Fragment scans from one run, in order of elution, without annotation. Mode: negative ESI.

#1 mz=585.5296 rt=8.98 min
mass/charge,Relative intensity
255.233,100
256.238,14
427.152,2
126.904,1

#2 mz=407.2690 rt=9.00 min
mass/charge,Relative intensity
389.258,100
407.265,31
390.261,13
286.789,5
391.259,5

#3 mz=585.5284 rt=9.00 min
mass/charge,Relative intensity
255.234,100
256.237,12
126.906,6
257.239,2

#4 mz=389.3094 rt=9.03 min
mass/charge,Relative intensity
345.071,100

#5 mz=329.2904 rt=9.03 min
mass/charge,Relative intensity
329.289,100
313.257,9
311.278,6

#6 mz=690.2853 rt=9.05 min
mass/charge,Relative intensity
126.905,100
284.261,95
285.262,33

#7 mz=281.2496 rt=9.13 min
mass/charge,Relative intensity
281.249,100

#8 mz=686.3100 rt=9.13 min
mass/charge,Relative intensity
126.905,100

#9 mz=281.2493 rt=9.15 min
mass/charge,Relative intensity
281.249,100

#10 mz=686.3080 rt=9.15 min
mass/charge,Relative intensity
126.904,100
272.131,15

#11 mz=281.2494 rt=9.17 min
mass/charge,Relative intensity
281.249,100
203.406,3

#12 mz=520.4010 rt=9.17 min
mass/charge,Relative intensity
460.383,100
473.386,77
461.381,41
126.901,23
112.986,19
467.229,18

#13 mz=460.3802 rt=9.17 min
mass/charge,Relative intensity
460.382,100
126.906,32

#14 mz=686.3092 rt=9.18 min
mass/charge,Relative intensity
126.906,100
312.294,26
642.583,16

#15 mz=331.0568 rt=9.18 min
mass/charge,Relative intensity
329.289,100
331.057,51
126.904,36
313.261,18
311.275,15

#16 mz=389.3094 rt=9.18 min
mass/charge,Relative intensity
329.286,100

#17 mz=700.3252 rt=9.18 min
mass/charge,Relative intensity
312.290,100
126.905,63
641.573,41
313.296,26
642.573,21
540.278,19
477.278,17
516.291,17

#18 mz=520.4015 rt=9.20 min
mass/charge,Relative intensity
460.379,100
461.386,32
112.985,30
473.386,23
474.372,16
474.386,16

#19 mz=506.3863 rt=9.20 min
mass/charge,Relative intensity
126.906,100
189.077,68

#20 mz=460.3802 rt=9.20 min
mass/charge,Relative intensity
460.381,100
139.062,20
443.345,16
126.952,14

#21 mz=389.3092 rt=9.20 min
mass/charge,Relative intensity
297.045,100

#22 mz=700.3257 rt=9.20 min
mass/charge,Relative intensity
126.905,100
312.291,56
641.574,28
642.570,17
497.284,14
496.283,14
457.271,13
312.267,11

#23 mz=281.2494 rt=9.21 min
mass/charge,Relative intensity
281.250,100

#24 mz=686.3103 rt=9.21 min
mass/charge,Relative intensity
126.906,100
312.288,42
641.576,29

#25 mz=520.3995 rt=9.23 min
mass/charge,Relative intensity
460.380,100
473.386,92
475.382,63
112.986,42

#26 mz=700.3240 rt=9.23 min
mass/charge,Relative intensity
312.292,100
126.905,84
641.575,47
313.294,29
642.584,20
516.292,16
304.045,16

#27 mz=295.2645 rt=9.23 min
mass/charge,Relative intensity
295.265,100

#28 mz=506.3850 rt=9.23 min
mass/charge,Relative intensity
126.904,100

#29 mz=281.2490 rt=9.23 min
mass/charge,Relative intensity
281.249,100

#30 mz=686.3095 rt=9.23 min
mass/charge,Relative intensity
126.905,100
641.575,55
312.290,26
442.960,24

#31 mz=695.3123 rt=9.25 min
mass/charge,Relative intensity
695.313,100
126.907,14
302.223,10

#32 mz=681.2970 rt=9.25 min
mass/charge,Relative intensity
126.905,100
681.299,79

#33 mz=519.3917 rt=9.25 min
mass/charge,Relative intensity
473.386,100
474.383,45
126.904,37
112.985,35
474.396,31

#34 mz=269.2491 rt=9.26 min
mass/charge,Relative intensity
269.250,100
268.228,12

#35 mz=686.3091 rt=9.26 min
mass/charge,Relative intensity
126.905,100
607.484,34
641.577,33
312.295,24

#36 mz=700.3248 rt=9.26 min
mass/charge,Relative intensity
312.292,100
641.574,71
126.905,38
516.285,27
496.282,23
476.272,20
642.576,20
305.001,15
517.290,15
313.294,13

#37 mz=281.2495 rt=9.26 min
mass/charge,Relative intensity
281.248,100

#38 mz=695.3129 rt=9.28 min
mass/charge,Relative intensity
695.311,100
126.907,12

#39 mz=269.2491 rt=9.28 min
mass/charge,Relative intensity
269.247,100

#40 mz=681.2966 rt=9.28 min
mass/charge,Relative intensity
126.904,100
681.294,39

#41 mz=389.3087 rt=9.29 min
mass/charge,Relative intensity
330.295,100

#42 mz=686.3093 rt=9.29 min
mass/charge,Relative intensity
126.904,100
642.572,60
312.292,57

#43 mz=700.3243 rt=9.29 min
mass/charge,Relative intensity
312.293,100
126.905,59
641.575,53
516.289,40
313.298,31
305.006,20
642.567,20
151.041,17
456.266,17

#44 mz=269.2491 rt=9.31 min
mass/charge,Relative intensity
269.249,100

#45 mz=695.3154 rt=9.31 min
mass/charge,Relative intensity
695.313,100
126.905,78
366.308,21

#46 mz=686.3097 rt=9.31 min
mass/charge,Relative intensity
126.905,100
312.288,29
306.011,17
641.570,17

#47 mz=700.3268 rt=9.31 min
mass/charge,Relative intensity
312.293,100
126.905,40
641.572,22
516.295,20
476.275,9
305.006,9
642.575,9
326.005,7
313.299,7

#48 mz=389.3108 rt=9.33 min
mass/charge,Relative intensity
329.286,100

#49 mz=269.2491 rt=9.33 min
mass/charge,Relative intensity
269.248,100

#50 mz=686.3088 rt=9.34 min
mass/charge,Relative intensity
126.905,100
312.295,77
642.579,68
354.313,49

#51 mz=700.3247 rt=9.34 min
mass/charge,Relative intensity
312.291,100
126.904,51
641.572,41
313.295,22
476.276,18
496.283,18
305.009,15
516.293,12
540.270,8
456.274,7
477.283,7

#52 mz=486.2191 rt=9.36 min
mass/charge,Relative intensity
156.076,100

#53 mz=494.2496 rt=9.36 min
mass/charge,Relative intensity
363.187,100
433.264,30
434.267,29
456.247,26

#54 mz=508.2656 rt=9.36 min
mass/charge,Relative intensity
126.906,100
223.019,78
363.184,76

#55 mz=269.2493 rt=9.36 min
mass/charge,Relative intensity
269.249,100

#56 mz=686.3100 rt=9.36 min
mass/charge,Relative intensity
126.906,100
642.571,29
312.292,28
641.579,26
497.283,23

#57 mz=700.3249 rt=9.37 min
mass/charge,Relative intensity
312.291,100
126.904,61
641.579,39
313.294,37
642.577,20
476.274,16
264.989,16
456.268,14
305.010,14
199.234,10

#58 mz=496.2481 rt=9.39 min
mass/charge,Relative intensity
363.185,100
433.263,57
138.056,38
364.186,28
365.180,21
434.264,19

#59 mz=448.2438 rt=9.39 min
mass/charge,Relative intensity
363.183,100
433.264,90

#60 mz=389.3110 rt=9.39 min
mass/charge,Relative intensity
330.293,100
329.291,76

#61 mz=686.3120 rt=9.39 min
mass/charge,Relative intensity
126.905,100
312.290,28
641.579,27
642.568,27

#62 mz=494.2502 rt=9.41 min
mass/charge,Relative intensity
138.056,100
433.264,37
363.187,36
164.037,26
364.185,18
182.046,15
435.310,14
139.059,13

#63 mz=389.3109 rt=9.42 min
mass/charge,Relative intensity
329.292,100

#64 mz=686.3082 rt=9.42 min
mass/charge,Relative intensity
126.906,100
312.295,20

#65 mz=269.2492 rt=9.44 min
mass/charge,Relative intensity
269.249,100
118.236,4

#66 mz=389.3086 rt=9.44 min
mass/charge,Relative intensity
376.239,100

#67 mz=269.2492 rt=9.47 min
mass/charge,Relative intensity
269.249,100
172.097,4

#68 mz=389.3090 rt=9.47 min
mass/charge,Relative intensity
329.288,100

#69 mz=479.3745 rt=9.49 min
mass/charge,Relative intensity
126.905,100

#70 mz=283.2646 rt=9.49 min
mass/charge,Relative intensity
283.266,100
280.852,14

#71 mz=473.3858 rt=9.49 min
mass/charge,Relative intensity
473.384,100
126.905,17

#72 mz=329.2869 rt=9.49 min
mass/charge,Relative intensity
329.288,100
311.277,12
313.258,8
269.253,6
312.281,3
314.261,3
295.245,2

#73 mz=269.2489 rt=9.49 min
mass/charge,Relative intensity
269.249,100
241.387,5

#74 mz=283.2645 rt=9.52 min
mass/charge,Relative intensity
283.265,100
282.252,20

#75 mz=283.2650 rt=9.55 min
mass/charge,Relative intensity
283.264,100
282.246,28

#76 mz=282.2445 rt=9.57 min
mass/charge,Relative intensity
282.245,100
237.225,39
253.252,37
239.168,31

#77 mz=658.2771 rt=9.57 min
mass/charge,Relative intensity
126.905,100

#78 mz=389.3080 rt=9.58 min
mass/charge,Relative intensity
329.291,100

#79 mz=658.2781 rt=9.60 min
mass/charge,Relative intensity
126.905,100
448.248,9
563.394,8

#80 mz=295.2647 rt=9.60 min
mass/charge,Relative intensity
295.264,100

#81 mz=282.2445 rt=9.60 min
mass/charge,Relative intensity
282.244,100
253.255,48

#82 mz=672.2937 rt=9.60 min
mass/charge,Relative intensity
126.905,100
284.262,22
343.265,16
593.324,14

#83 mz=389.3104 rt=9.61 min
mass/charge,Relative intensity
329.286,100

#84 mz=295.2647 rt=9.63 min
mass/charge,Relative intensity
295.263,100

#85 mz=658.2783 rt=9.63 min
mass/charge,Relative intensity
126.905,100
284.255,19
611.337,15

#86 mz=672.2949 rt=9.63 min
mass/charge,Relative intensity
126.905,100
284.259,39
285.255,21
282.283,18

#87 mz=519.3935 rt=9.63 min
mass/charge,Relative intensity
473.386,100
474.388,50
475.387,17
438.496,15

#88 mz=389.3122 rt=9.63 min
mass/charge,Relative intensity
329.288,100
261.901,55

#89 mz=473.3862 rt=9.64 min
mass/charge,Relative intensity
473.385,100
219.090,10

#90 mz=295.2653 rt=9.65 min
mass/charge,Relative intensity
295.263,100
218.083,10

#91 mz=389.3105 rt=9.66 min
mass/charge,Relative intensity
329.290,100

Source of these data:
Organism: Asparagopsis taxiformis
MS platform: Bruker timsTOF
Study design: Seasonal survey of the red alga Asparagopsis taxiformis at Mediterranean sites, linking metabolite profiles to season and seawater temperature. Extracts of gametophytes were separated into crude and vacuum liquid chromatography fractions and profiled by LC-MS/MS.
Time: Summer
Sampling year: 2023
Material: gametophyte thalli
Sample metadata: fractiontype: B'; chromatography: Reversed phase; Phenomenex Kinetex C18 (50 x 2.1mm,1.7um)
Data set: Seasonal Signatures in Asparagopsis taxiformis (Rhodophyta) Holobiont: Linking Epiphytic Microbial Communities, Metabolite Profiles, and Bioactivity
